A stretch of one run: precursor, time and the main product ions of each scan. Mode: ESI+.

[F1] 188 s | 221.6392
{"mass": [107.0502,206.1172,108.0526,112.1132,121.0630,109.0532,130.0669,144.0793,162.0562,149.0616,123.0478,178.1123,181.0739,141.1049,168.9294,188.9785,83.9769,141.0704,144.0468,100.0790,119.0416,175.0217,178.0911,120.0794,123.1101,147.1089,189.0796,93.9444],
 "intensity": [1.00,0.25,0.24,0.12,0.12,0.08,0.07,0.07,0.07,0.06,0.06,0.05,0.05,0.05,0.05,0.05,0.05,0.05,0.05,0.05,0.05,0.05,0.05,0.05,0.05,0.05,0.05,0.05]}

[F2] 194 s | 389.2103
{"mass": [374.2031,116.0718,301.1515,120.0805,329.1833,259.1444,103.0524,319.1718,186.0872,283.1395,111.0932,130.0668,375.2125,135.0837,237.0977,259.1027,200.0685,156.0739,271.0894,162.0965,108.0515,234.1124,254.1488,269.1318,213.0921,186.9670,233.1262,149.0029],
 "intensity": [1.00,0.83,0.79,0.40,0.39,0.36,0.28,0.24,0.22,0.22,0.20,0.20,0.19,0.19,0.19,0.17,0.17,0.17,0.16,0.16,0.16,0.16,0.16,0.16,0.15,0.15,0.15,0.15]}

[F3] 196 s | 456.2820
{"mass": [200.1391,120.0810,229.1543,456.2835,323.0894,308.2303,159.0901,136.0759,259.1008,141.0991,110.0709,234.0796,206.1254,214.0471,187.1085,155.1181,162.0942,439.2465,147.0747,116.0703,183.1178,221.1375,270.1207,201.1236,274.1141,103.0552,223.1164,202.0895],
 "intensity": [1.00,0.90,0.69,0.57,0.54,0.46,0.44,0.44,0.43,0.43,0.41,0.40,0.38,0.37,0.36,0.36,0.36,0.36,0.36,0.35,0.33,0.33,0.33,0.33,0.33,0.32,0.32,0.32]}

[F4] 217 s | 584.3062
{"mass": [260.1380,232.1443,120.0792,181.0968,116.0693,331.1888,294.1773,129.1004,423.2374,276.1686,110.0718,156.0774,407.2024,305.1793,136.0766,159.0924,304.1660,263.1400,473.2219,566.3019,164.0817,133.0799,584.3125,302.1149,287.1216,331.2492,295.1805,431.1403],
 "intensity": [1.00,0.98,0.96,0.75,0.69,0.68,0.58,0.56,0.51,0.50,0.49,0.49,0.47,0.44,0.41,0.39,0.36,0.35,0.35,0.35,0.34,0.34,0.33,0.33,0.32,0.31,0.31,0.31]}

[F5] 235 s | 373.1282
{"mass": [313.1048,175.1137,205.1070,229.9182,371.2386,245.9381,130.0632,355.1134,283.0869,266.0683,206.1161,130.0473,182.0792,266.7400,203.0991,165.0988,116.0679,246.0067,313.1614,276.9792,103.0552,120.0811,329.8795,335.1575,257.9467,301.1297,371.2071,231.0629],
 "intensity": [1.00,0.59,0.55,0.55,0.54,0.51,0.49,0.48,0.45,0.43,0.41,0.39,0.38,0.38,0.38,0.37,0.37,0.36,0.36,0.35,0.35,0.35,0.35,0.35,0.34,0.34,0.34,0.34]}

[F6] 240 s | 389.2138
{"mass": [317.1942,389.2142,161.0616,318.1998,285.1082,120.0806,295.0547,225.0905,130.0830,387.2094,138.0540,319.2002,268.1509,164.1692,205.1697,137.0689,337.1987,309.3121,271.0892,229.0944,92.0484,159.1156,239.1405,261.1109,307.1435,93.0735,219.0712,152.0613],
 "intensity": [1.00,0.76,0.30,0.26,0.21,0.21,0.21,0.20,0.19,0.19,0.17,0.16,0.16,0.16,0.15,0.15,0.15,0.14,0.14,0.14,0.13,0.13,0.13,0.13,0.13,0.12,0.12,0.12]}

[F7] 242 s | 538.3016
{"mass": [248.1760,181.0977,163.0871,276.1698,249.1790,164.0905,277.1734,116.0690,182.1033],
 "intensity": [1.00,0.39,0.31,0.21,0.20,0.06,0.06,0.03,0.02]}

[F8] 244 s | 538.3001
{"mass": [248.1756,163.0876,181.0975,249.1774,276.1708,164.0891,148.0033,120.0812,277.1731,182.1004,250.1857,502.2528,536.2393,86.0978,156.0767,281.1613,135.0826,475.0164,233.1590,173.0921,248.0876,275.1361,285.0771,304.1726,521.2637,282.0970,484.2441,293.1613],
 "intensity": [1.00,0.33,0.30,0.15,0.11,0.08,0.07,0.06,0.04,0.04,0.04,0.04,0.04,0.04,0.03,0.03,0.03,0.03,0.03,0.03,0.03,0.03,0.03,0.03,0.03,0.03,0.03,0.03]}

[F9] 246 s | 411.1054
{"mass": [411.1060,121.0804,137.0984,172.1006,174.0918,212.1053,120.0808,217.1247,264.1119,275.1065,123.0505,153.0705,221.0884,255.1460,170.0914,184.1155,83.0612,408.2062,333.1631,105.0384,247.1554,199.1465,215.0907,148.1135,303.1858,147.0967,174.8507,285.0918],
 "intensity": [1.00,0.23,0.22,0.22,0.20,0.20,0.19,0.18,0.18,0.18,0.17,0.17,0.17,0.17,0.17,0.17,0.17,0.17,0.16,0.16,0.16,0.16,0.16,0.16,0.15,0.15,0.15,0.15]}

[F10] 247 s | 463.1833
{"mass": [463.1802,120.0817,95.0847,116.0725,197.1319,157.0760,86.0960,121.0848,199.1550,223.1408,428.7457,296.6756,144.0793,244.1252,360.8797,460.1853,148.0783,193.0877,229.1324,156.0775,169.1310,301.1092,331.3833,126.0233,392.0741,129.1012,150.0773,158.0860],
 "intensity": [1.00,0.33,0.20,0.18,0.17,0.17,0.16,0.16,0.15,0.15,0.14,0.13,0.13,0.13,0.13,0.12,0.12,0.12,0.12,0.12,0.11,0.11,0.11,0.11,0.11,0.11,0.11,0.11]}

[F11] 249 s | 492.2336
{"mass": [120.0810,116.0717,184.0736,184.0951,233.1658,121.0831,263.1309,202.1092,86.0985,164.1067,261.1550,110.0692,351.1815,343.1532,148.1111,190.0567,336.2017,381.2473,394.7000,297.1551,175.0953,325.0017,229.0791,54.9403,234.1214,283.1305,453.2729,159.1005],
 "intensity": [1.00,0.30,0.25,0.18,0.16,0.13,0.11,0.09,0.09,0.08,0.08,0.07,0.07,0.07,0.07,0.07,0.07,0.06,0.06,0.06,0.06,0.06,0.06,0.06,0.06,0.05,0.05,0.05]}

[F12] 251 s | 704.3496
{"mass": [414.2242,396.2127,283.1312,263.1380,442.2203,328.1501,424.2115,589.2855,301.1379,415.2287,302.1365,370.1925,261.1559,397.2162,644.0128,180.1030,571.2685,116.0698,215.1390,155.0800,443.2194,129.0969,277.1199,412.1861,159.0963,398.2143,227.1033,464.2686],
 "intensity": [1.00,0.77,0.48,0.47,0.43,0.42,0.32,0.30,0.29,0.29,0.19,0.15,0.15,0.15,0.15,0.13,0.13,0.13,0.12,0.12,0.12,0.11,0.11,0.11,0.11,0.10,0.10,0.10]}

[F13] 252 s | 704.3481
{"mass": [414.2239,328.1487,396.2129,263.1418,415.2213,283.1307,397.2193,701.3029,301.1422,685.3409,245.1333,688.3680,243.1372,155.0792,702.3424,129.1040,199.1803,154.0840,589.2908,84.0789,311.1137,398.1945,249.1566,285.1948,490.1438,277.1199,424.2074,686.2520],
 "intensity": [1.00,0.62,0.55,0.48,0.46,0.31,0.27,0.27,0.26,0.26,0.25,0.23,0.22,0.21,0.21,0.21,0.21,0.20,0.20,0.19,0.19,0.19,0.19,0.19,0.19,0.19,0.19,0.18]}

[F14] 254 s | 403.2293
{"mass": [331.2096,403.2283,332.2142,401.2802,110.0727,333.2114,90.0528,252.2002,201.0877,228.1013,227.1373,210.1572,219.1095,125.9920,273.1682,310.0975,212.1880,368.6770,120.0810,156.0834,203.0878,346.7419,117.0760,244.0773,270.1241,155.0903,178.1547,186.0900],
 "intensity": [1.00,0.61,0.20,0.06,0.06,0.05,0.05,0.05,0.04,0.04,0.04,0.04,0.04,0.04,0.04,0.03,0.03,0.03,0.03,0.03,0.03,0.03,0.03,0.03,0.03,0.03,0.03,0.03]}

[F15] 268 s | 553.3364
{"mass": [297.1958,325.1908,298.1981,326.1947,254.1522,438.2708,184.1124,327.1969,194.1150,269.2029,120.0824,439.2814,207.1478,86.0990,185.1204,553.3281,410.1273,299.2045,263.1257,368.2189,207.1163,212.1082,116.0688,392.2595,126.0523,244.1305,279.1846,499.2210],
 "intensity": [1.00,0.52,0.28,0.09,0.08,0.06,0.06,0.06,0.05,0.05,0.05,0.04,0.04,0.04,0.04,0.04,0.04,0.04,0.04,0.04,0.04,0.04,0.03,0.03,0.03,0.03,0.03,0.03]}

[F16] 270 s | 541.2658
{"mass": [233.1285,166.0516,505.2409,239.1166,267.1119,260.1410,148.0033,120.0822,234.1309,506.2426,261.1222,116.0697,246.1122,114.0564,204.0744,205.1351,362.1897,352.2019,165.0657,324.2091,408.1897,240.1261,319.2501,524.2633,523.2722,379.2291,507.2524,149.0704],
 "intensity": [1.00,0.40,0.30,0.28,0.27,0.23,0.22,0.22,0.22,0.20,0.20,0.18,0.14,0.14,0.13,0.12,0.12,0.11,0.11,0.11,0.11,0.10,0.09,0.09,0.09,0.08,0.08,0.08]}

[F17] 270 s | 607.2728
{"mass": [607.2710,180.1017,563.2440,235.1089,206.0771,376.1922,466.1912,263.1385,263.1042,303.1708,510.2191,213.1225,244.1250,398.2136,499.0343,448.2174,220.0934,440.6740,141.1001,377.1994,229.1563,564.2501,227.1206,537.2378,148.0047,284.1482,446.2670,285.1301],
 "intensity": [1.00,0.34,0.24,0.20,0.14,0.14,0.13,0.12,0.12,0.12,0.10,0.09,0.08,0.08,0.08,0.08,0.07,0.07,0.07,0.07,0.07,0.07,0.07,0.07,0.07,0.07,0.07,0.07]}

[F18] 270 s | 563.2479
{"mass": [563.2463,547.2560,466.1903,560.2712,561.2639,192.1016,404.1948,409.2048,387.9595,267.1017,420.1913,424.1836,548.2657,116.0707,450.1973,301.1316,179.1059,450.2079,467.2033,304.1873,252.1338,244.1306,545.2873,319.1292,561.3129,159.0804,207.0659,273.1176],
 "intensity": [1.00,0.54,0.32,0.19,0.19,0.16,0.14,0.14,0.14,0.13,0.13,0.13,0.13,0.12,0.12,0.11,0.11,0.11,0.11,0.11,0.11,0.10,0.10,0.10,0.10,0.10,0.10,0.09]}

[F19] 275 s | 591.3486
{"mass": [278.1907,279.1940,233.1331,234.1367,191.0870,280.1972,117.0709,105.0695,91.0546,155.0860],
 "intensity": [1.00,0.19,0.18,0.04,0.03,0.03,0.03,0.03,0.02,0.02]}

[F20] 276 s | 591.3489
{"mass": [278.1909,279.1933,233.1326,105.0708,234.1357,191.0865,117.0695,280.1981],
 "intensity": [1.00,0.22,0.21,0.05,0.05,0.04,0.03,0.02]}

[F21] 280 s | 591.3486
{"mass": [278.1914,233.1341,279.1940,117.0685,191.0840,155.0832,478.2652,116.0759,107.0836,126.0188,413.2665,343.1696,136.0749,412.2585,271.1747,355.2662,164.9239,91.0574,347.1567,468.2493,193.1192,282.1269,207.1077,470.2996,167.0925,178.0804,179.0836,394.0644],
 "intensity": [1.00,0.22,0.20,0.06,0.04,0.03,0.03,0.03,0.03,0.03,0.03,0.03,0.03,0.03,0.03,0.03,0.03,0.03,0.03,0.03,0.03,0.03,0.02,0.02,0.02,0.02,0.02,0.02]}

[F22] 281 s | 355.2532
{"mass": [213.1621,147.1174,173.1327,133.1006,213.0867,159.1164,189.0779,152.0664,107.0850,145.1024,155.0866,251.9162,105.0873,143.0892,170.1381,258.0394,275.1954,298.1822,226.1390,302.1621,143.0146,212.9271,164.0880,187.1110,245.7729,277.1183,283.1272,206.0477],
 "intensity": [1.00,0.80,0.80,0.66,0.48,0.44,0.41,0.38,0.38,0.38,0.37,0.37,0.37,0.37,0.37,0.37,0.37,0.37,0.36,0.36,0.35,0.35,0.34,0.34,0.34,0.34,0.34,0.34]}

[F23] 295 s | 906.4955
{"mass": [263.1385,241.1543,388.2255,529.3000,501.3087,354.2361,382.2306,86.0975,264.1422,644.3681,120.0824,186.1283,213.1596,129.1035,503.2834,778.3948,286.1457,116.0731,512.2948,364.2236,242.1568,110.0686,230.1522,171.1120,260.1034,269.1444,244.1281,364.1495],
 "intensity": [1.00,0.58,0.55,0.38,0.25,0.24,0.24,0.21,0.21,0.20,0.20,0.20,0.19,0.18,0.17,0.17,0.15,0.15,0.14,0.14,0.14,0.13,0.13,0.13,0.13,0.13,0.13,0.12]}

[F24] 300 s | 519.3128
{"mass": [519.3131,447.2930,448.2984,389.2537,449.2986,431.2613,243.0659,386.0357,259.1742,227.1519,107.0878,84.0461,446.0480,382.2013],
 "intensity": [1.00,0.87,0.21,0.03,0.03,0.03,0.02,0.02,0.02,0.02,0.02,0.02,0.02,0.02]}

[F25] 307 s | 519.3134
{"mass": [519.3110,447.2902,448.2929,517.2949,266.1397,197.1275,328.2135,387.3529,130.0927,110.0735,314.1981,253.1292,152.1471,384.3617,451.1772,281.2337,304.1905,422.7242,516.5269,282.0143,388.8568,201.0080,204.1714,395.8382,397.9610,426.8008,431.8260,477.2072],
 "intensity": [1.00,0.82,0.29,0.17,0.14,0.14,0.13,0.13,0.12,0.12,0.12,0.11,0.11,0.11,0.11,0.11,0.11,0.11,0.11,0.11,0.11,0.10,0.10,0.10,0.10,0.10,0.10,0.10]}

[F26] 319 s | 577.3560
{"mass": [577.3552,505.3340,506.3369,289.1955,507.3394,505.4494,116.0929,176.1057,84.0826,410.1366,416.2221,147.1161,161.1028,313.1987,445.1634,543.3561,179.0660,452.0603,494.7981,496.4666,362.8802,481.1891,124.0715,180.0730,425.4877,203.1221,328.7000,169.1336],
 "intensity": [1.00,0.42,0.11,0.06,0.05,0.03,0.02,0.02,0.02,0.02,0.02,0.02,0.02,0.02,0.02,0.02,0.02,0.02,0.02,0.02,0.02,0.02,0.02,0.02,0.02,0.02,0.02,0.02]}

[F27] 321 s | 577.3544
{"mass": [577.3550,505.3344,506.3386,507.3398,120.0820,289.1846,116.0749,423.3662,176.1086,505.2731,275.1417,461.1647,501.3109,414.7593,385.2153,575.3983,546.8092,375.8739,302.2383,447.3514,505.4004,137.0957,86.0969,147.1268,181.1310,433.7865,473.4756,509.5567],
 "intensity": [1.00,0.40,0.13,0.06,0.03,0.02,0.02,0.02,0.02,0.02,0.02,0.02,0.02,0.02,0.02,0.02,0.02,0.02,0.02,0.02,0.02,0.02,0.02,0.02,0.02,0.02,0.02,0.02]}

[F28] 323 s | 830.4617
{"mass": [244.1294,333.1811,334.1821,474.2581,245.1336,587.3426,129.1049,357.2141,287.1750,446.2693,147.0786,120.0798,559.3493,475.2622,588.3461,186.0872,227.1013,214.1180,211.1411,86.0978,157.1332,262.1277,148.0821,399.1737,233.1672,115.0841,361.1735,244.0938],
 "intensity": [1.00,0.67,0.21,0.14,0.13,0.12,0.11,0.09,0.08,0.08,0.07,0.06,0.05,0.05,0.05,0.04,0.04,0.04,0.04,0.04,0.04,0.03,0.03,0.03,0.03,0.03,0.03,0.03]}

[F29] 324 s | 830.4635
{"mass": [244.1285,333.1805,474.2558,147.0766,357.2141,334.1846,587.3419,245.1329,129.1036,588.3389,233.1610,246.1427,120.0799,356.1338,361.1772,130.1062,261.1234,215.1363,229.1219,102.0541,201.1178,130.0509,244.0910,335.1928,228.1088,211.1455,101.0731,186.0925],
 "intensity": [1.00,0.64,0.14,0.14,0.13,0.13,0.11,0.07,0.06,0.05,0.05,0.05,0.05,0.05,0.05,0.04,0.04,0.04,0.04,0.04,0.04,0.03,0.03,0.03,0.03,0.03,0.03,0.03]}

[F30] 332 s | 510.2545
{"mass": [510.2557,413.2050,300.1206,254.1141,138.0535,120.0792,364.2183,377.3745,281.1259,359.1821,301.1953,349.8546,251.1342,447.1828,256.1205,171.1148,414.2054,478.8849,299.1357,366.8765,264.1360,487.2389,411.8407,87.0968,138.0727,400.9727,154.0811,168.1473],
 "intensity": [1.00,0.25,0.22,0.20,0.17,0.14,0.14,0.13,0.12,0.12,0.11,0.10,0.10,0.10,0.10,0.10,0.10,0.09,0.09,0.09,0.09,0.09,0.09,0.09,0.09,0.09,0.08,0.08]}

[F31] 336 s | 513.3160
{"mass": [513.3174,511.2958,327.1908,510.2532,103.0572,347.4196,135.0157,348.8811,186.9832,332.6510,336.8958,492.2761,240.9228,343.1052,428.5027,375.3690,136.0803,511.2651,390.8311,413.2043,300.1164,314.0558,153.1222,340.8664,390.2300,403.7960,413.3392,455.1848],
 "intensity": [1.00,0.35,0.23,0.16,0.15,0.15,0.15,0.14,0.14,0.14,0.14,0.14,0.14,0.14,0.14,0.13,0.13,0.13,0.12,0.12,0.12,0.12,0.12,0.12,0.12,0.12,0.12,0.12]}

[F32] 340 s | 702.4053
{"mass": [333.1807,334.1835,287.1749,474.2603,446.2621,229.1550,315.1733,297.1604,335.1862,587.3439,288.1787,116.0702,158.1186,428.2552,269.1617,361.1735,475.2661,259.1826,430.2327,227.1761,588.3422,447.2660,169.1357,199.1818,243.1494,402.2372,644.0208,299.1415],
 "intensity": [1.00,0.18,0.16,0.13,0.06,0.05,0.05,0.05,0.04,0.04,0.04,0.04,0.04,0.03,0.03,0.03,0.03,0.03,0.03,0.03,0.03,0.03,0.02,0.02,0.02,0.02,0.02,0.02]}

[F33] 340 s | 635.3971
{"mass": [635.3955,563.3754,564.3810,565.3816,385.2128,361.3102,129.0992,633.1051,523.8494,133.1144,505.3458,316.1180,310.9261,338.1120,446.8553,509.2919,485.2575,267.0908,563.1390,159.0003,391.2007,109.0697,564.4720,476.7600,348.1389,545.5686,631.0510,371.2056],
 "intensity": [1.00,0.22,0.08,0.03,0.03,0.03,0.03,0.02,0.02,0.02,0.02,0.02,0.02,0.02,0.02,0.02,0.02,0.02,0.02,0.02,0.02,0.02,0.02,0.02,0.02,0.02,0.02,0.02]}

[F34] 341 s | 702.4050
{"mass": [333.1808,334.1834,287.1766,474.2614,587.3379,446.2655,158.1171,116.0698,475.2615,588.3575,215.1417,297.1624,202.0866,214.1232,644.0115,199.1819,259.1800,343.1618,229.1548,209.1440,315.1721,169.1320,243.1501,333.0464,355.1959,298.1587,335.1873,86.0980],
 "intensity": [1.00,0.29,0.16,0.13,0.07,0.06,0.05,0.05,0.05,0.05,0.04,0.04,0.04,0.04,0.04,0.04,0.04,0.04,0.04,0.03,0.03,0.03,0.03,0.03,0.03,0.03,0.03,0.03]}

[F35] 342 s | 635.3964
{"mass": [635.3993,563.3798,564.3827,385.2212,447.0948,334.6810,403.2251,616.8838,565.3746,514.2568,481.8172,458.7844,453.9727,391.8275,350.8631,499.0434,612.3152,371.8647,387.0244,223.2010,333.8814,486.0067,396.8475,474.7351,481.7561,497.3839,553.8323,563.8185],
 "intensity": [1.00,0.34,0.12,0.05,0.05,0.04,0.04,0.04,0.04,0.04,0.04,0.04,0.04,0.04,0.04,0.03,0.03,0.03,0.03,0.03,0.03,0.03,0.03,0.03,0.03,0.03,0.03,0.03]}

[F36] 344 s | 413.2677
{"mass": [413.2639,411.3044,269.1449,98.9794,140.0701,210.0679,382.3690,212.0636,234.0363,393.2245,172.0260,331.1048,334.8739,201.9704,270.9286,169.1026,316.8856,367.1797,173.0679,223.1447,327.1809,354.2039,348.9222,225.1596,244.1785,284.8560,342.3878,354.8627],
 "intensity": [1.00,0.14,0.12,0.11,0.11,0.11,0.11,0.11,0.11,0.11,0.11,0.11,0.11,0.10,0.10,0.10,0.10,0.10,0.10,0.10,0.10,0.10,0.10,0.10,0.10,0.10,0.10,0.10]}

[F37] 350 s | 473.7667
{"mass": [287.1747,116.0699,315.1718,259.1852,288.1767,120.0821,169.1364,356.2342,141.1420,211.1439,263.1383,384.2272,87.1024,92.0636,316.1780,244.1530,271.1451,289.1780,462.2412,243.1536,383.2595,239.1426,297.1541,406.8418,427.1664,287.2303,174.0866,186.0574],
 "intensity": [1.00,0.99,0.71,0.32,0.32,0.27,0.19,0.18,0.18,0.16,0.15,0.14,0.14,0.13,0.13,0.13,0.13,0.13,0.13,0.12,0.12,0.12,0.12,0.12,0.12,0.11,0.11,0.11]}

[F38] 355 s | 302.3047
{"mass": [302.3038,284.2967,275.8983,248.9462,194.9073,106.0892,135.0433,240.2782,258.2756,119.0849,135.9412,240.2351,246.9241,260.9287,240.9258,84.9598,175.9353,229.0630,229.9514,189.1259,252.9172,269.1316,88.0777,237.8745,276.9097,232.1026,239.0933,202.8639],
 "intensity": [1.00,0.16,0.14,0.13,0.13,0.12,0.11,0.10,0.09,0.08,0.08,0.08,0.08,0.08,0.08,0.08,0.08,0.08,0.07,0.07,0.07,0.07,0.07,0.07,0.07,0.07,0.07,0.07]}

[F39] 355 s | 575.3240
{"mass": [271.1818,299.1748,172.1186,319.1790,272.1786,158.0981,413.2586,431.1279,206.1024,300.1808,306.1525,469.7925,86.0996,116.0767,393.8235,474.3364,310.2567,357.4397,130.0882,340.8736,399.8547,363.2019,407.8206,422.4052,481.0361,168.1034,451.8148,487.2035],
 "intensity": [1.00,0.46,0.40,0.37,0.35,0.29,0.22,0.21,0.18,0.17,0.16,0.16,0.15,0.15,0.15,0.15,0.15,0.15,0.14,0.14,0.14,0.14,0.14,0.14,0.14,0.14,0.14,0.14]}

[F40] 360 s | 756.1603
{"mass": [129.1036,231.0804,244.0928,286.1369,201.1226,284.1621,187.1427,86.0990,130.1078,183.1132,173.1298,298.0996,341.1210,157.1306,474.1640,229.1188,101.0746,104.0533,231.1302,171.0771,359.1382,161.0910,316.1239,136.0736,101.1061,159.0909,248.1054,315.1747],
 "intensity": [1.00,0.64,0.60,0.54,0.46,0.45,0.44,0.43,0.39,0.38,0.37,0.35,0.30,0.30,0.29,0.28,0.27,0.26,0.26,0.25,0.25,0.24,0.23,0.23,0.22,0.22,0.21,0.21]}

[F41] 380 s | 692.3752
{"mass": [692.3749,580.2945,136.0618,336.1903,520.3019,389.1470,400.8654,489.0441,579.2821,622.0294,658.7499,420.8299,515.1137,288.9192,413.2545,347.7088,587.1567,639.5390,381.8054,214.1472,422.3319,622.7685,524.7916,544.3485,583.3381,367.9380,270.1797,448.7778],
 "intensity": [1.00,0.10,0.07,0.07,0.07,0.07,0.06,0.06,0.06,0.06,0.06,0.06,0.06,0.06,0.06,0.06,0.06,0.06,0.05,0.05,0.05,0.05,0.05,0.05,0.05,0.05,0.05,0.05]}

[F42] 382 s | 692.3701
{"mass": [692.3715,542.2394,393.0861,470.4520,240.1408,549.3032,595.3884,243.1483,398.7861,296.2030,390.8387,120.0815,629.3188,266.0779,346.9602,349.1520,523.8080,499.4606,357.0339,495.8108,478.0628,218.9416,72.9495,394.8656,395.3003,516.1877,81.1069,536.8368],
 "intensity": [1.00,0.18,0.16,0.16,0.16,0.16,0.15,0.15,0.15,0.14,0.14,0.13,0.13,0.13,0.13,0.13,0.13,0.13,0.13,0.13,0.12,0.12,0.12,0.12,0.12,0.12,0.12,0.12]}

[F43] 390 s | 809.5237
{"mass": [809.5237,367.1874,84.0807,439.2525,157.1358,738.5003,328.1903,641.7885,429.9033,558.3893,486.2874,200.1298,593.2567,215.1436,644.0114,142.0914,160.1002,175.1112,609.2301,687.3672,169.1357,294.1802,339.9790,322.1768,376.1954,799.0388,129.1054,580.8827],
 "intensity": [1.00,0.10,0.09,0.09,0.08,0.08,0.08,0.07,0.06,0.06,0.06,0.06,0.06,0.06,0.06,0.06,0.06,0.06,0.06,0.06,0.06,0.06,0.06,0.05,0.05,0.05,0.05,0.05]}

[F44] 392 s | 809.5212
{"mass": [809.5202,129.1027,737.5112,678.3074,717.4069,226.1196,87.0931,214.1007,298.1017,452.6523,143.1169,608.2343,143.0598,187.1410,229.1308,279.1972,660.3257,496.3072,800.8885,802.8080,329.2372,562.1960,110.0707,136.0781,148.0652,183.1491,465.2495,539.1982],
 "intensity": [1.00,0.16,0.12,0.09,0.08,0.07,0.07,0.07,0.06,0.06,0.06,0.06,0.06,0.06,0.06,0.06,0.06,0.06,0.06,0.06,0.06,0.06,0.06,0.06,0.06,0.06,0.06,0.06]}

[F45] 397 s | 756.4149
{"mass": [231.0779,129.1018,86.0961,474.1657,201.1247,456.1523,359.1335,286.1400,248.1113,298.1066,213.0695,203.0837,200.1042,244.0949,226.0827,227.1824,284.1602,215.0623,187.1426,199.1816,229.1162,357.2080,315.1284,189.0887,173.1306,312.1561,457.1431,226.1179],
 "intensity": [1.00,0.98,0.85,0.73,0.72,0.71,0.68,0.65,0.64,0.59,0.59,0.59,0.55,0.51,0.49,0.47,0.46,0.43,0.42,0.42,0.41,0.40,0.40,0.39,0.39,0.38,0.37,0.37]}

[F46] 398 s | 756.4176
{"mass": [201.1239,129.1022,315.1268,86.0981,286.1369,474.1620,231.0792,244.0941,248.1054,213.0671,298.1043,456.1526,229.1181,159.0891,199.1797,371.2257,359.1360,340.1693,341.1252,161.0911,245.0940,84.0823,490.1627,173.1303,475.1670,185.1658,243.1452,200.0993],
 "intensity": [1.00,0.69,0.51,0.49,0.47,0.47,0.43,0.42,0.41,0.38,0.33,0.32,0.30,0.28,0.27,0.26,0.26,0.26,0.23,0.23,0.23,0.23,0.21,0.21,0.20,0.20,0.20,0.20]}

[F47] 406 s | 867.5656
{"mass": [867.5640,691.2034,601.3754,644.0047,536.2711,770.4161,754.8907,210.0939,705.8781,685.1956,824.6920,616.9039,620.8702,201.1181,181.1284,195.1165,196.7748,509.8066,129.1038,293.1118,708.1616,758.7408,309.1865,439.2359,695.1708,814.4196,218.0750,231.1138],
 "intensity": [1.00,0.08,0.07,0.07,0.07,0.07,0.07,0.07,0.07,0.07,0.06,0.06,0.06,0.06,0.06,0.06,0.06,0.06,0.06,0.06,0.06,0.06,0.06,0.06,0.06,0.06,0.05,0.05]}

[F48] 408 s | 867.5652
{"mass": [867.5640,710.6766,352.8770,168.1062,438.2986,569.2034,480.4221,319.6874,548.2794,669.1744,737.1410,649.3549,682.7624,391.2323,491.2714,102.0527,219.0890,673.2277,813.6538,489.8184,120.0800,699.6647,865.3080,676.8794,161.0524,578.2744,725.4056,510.2886],
 "intensity": [1.00,0.11,0.10,0.10,0.10,0.10,0.10,0.10,0.09,0.09,0.09,0.08,0.08,0.08,0.08,0.08,0.08,0.08,0.08,0.08,0.07,0.07,0.07,0.07,0.07,0.07,0.07,0.07]}

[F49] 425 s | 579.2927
{"mass": [301.1404,302.1447,129.1020,120.0837,303.1461,280.8439,319.1509,303.1756,84.0844,410.8576,336.2431,435.0793,445.2306,153.1493,353.9722,425.2213,423.3417,49.9124,297.1312,328.2173,339.2462,421.3440,88.0102,402.8381,86.0976,177.7941,199.0513,530.7772],
 "intensity": [1.00,0.31,0.14,0.09,0.07,0.07,0.07,0.06,0.06,0.06,0.06,0.06,0.06,0.06,0.05,0.05,0.05,0.05,0.05,0.05,0.05,0.05,0.05,0.05,0.05,0.05,0.05,0.05]}

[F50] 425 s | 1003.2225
{"mass": [474.1637,359.1360,456.1561,457.1404,244.0901,231.0823,587.2558,700.3262,315.1289,248.1072,357.2180,475.1663,284.1636,275.2056,440.3322,587.3145,682.3519,476.1768,226.0823,818.6080,983.4623,270.1013,559.2532,706.9399,213.0683,653.8864,226.1254,456.2116],
 "intensity": [1.00,0.38,0.38,0.35,0.35,0.34,0.33,0.32,0.30,0.29,0.28,0.23,0.22,0.20,0.19,0.19,0.18,0.17,0.17,0.17,0.17,0.17,0.17,0.17,0.16,0.16,0.16,0.16]}

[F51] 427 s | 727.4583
{"mass": [727.4568,521.4542,202.1653,659.2245,584.8611,481.8085,319.1649,586.7665,446.2371,271.0168,129.0992,247.1211,347.1937,554.1411,112.0546,375.3305,412.8585,453.2444,568.0654,509.7855,287.1621,333.2278,512.0771,616.7011,258.2119,437.1715,447.2798,156.9788],
 "intensity": [1.00,0.08,0.06,0.06,0.06,0.05,0.05,0.05,0.05,0.05,0.04,0.04,0.04,0.04,0.04,0.04,0.04,0.04,0.04,0.04,0.04,0.04,0.04,0.04,0.04,0.04,0.04,0.04]}

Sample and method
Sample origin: Mus musculus
MS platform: maXis
Method: C18 reverse phase, positive ESI LC-MS/MS
Time: day of treatment: d3
Treatment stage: Treatment
Material: feces
Treatment: 2FL in drinking water
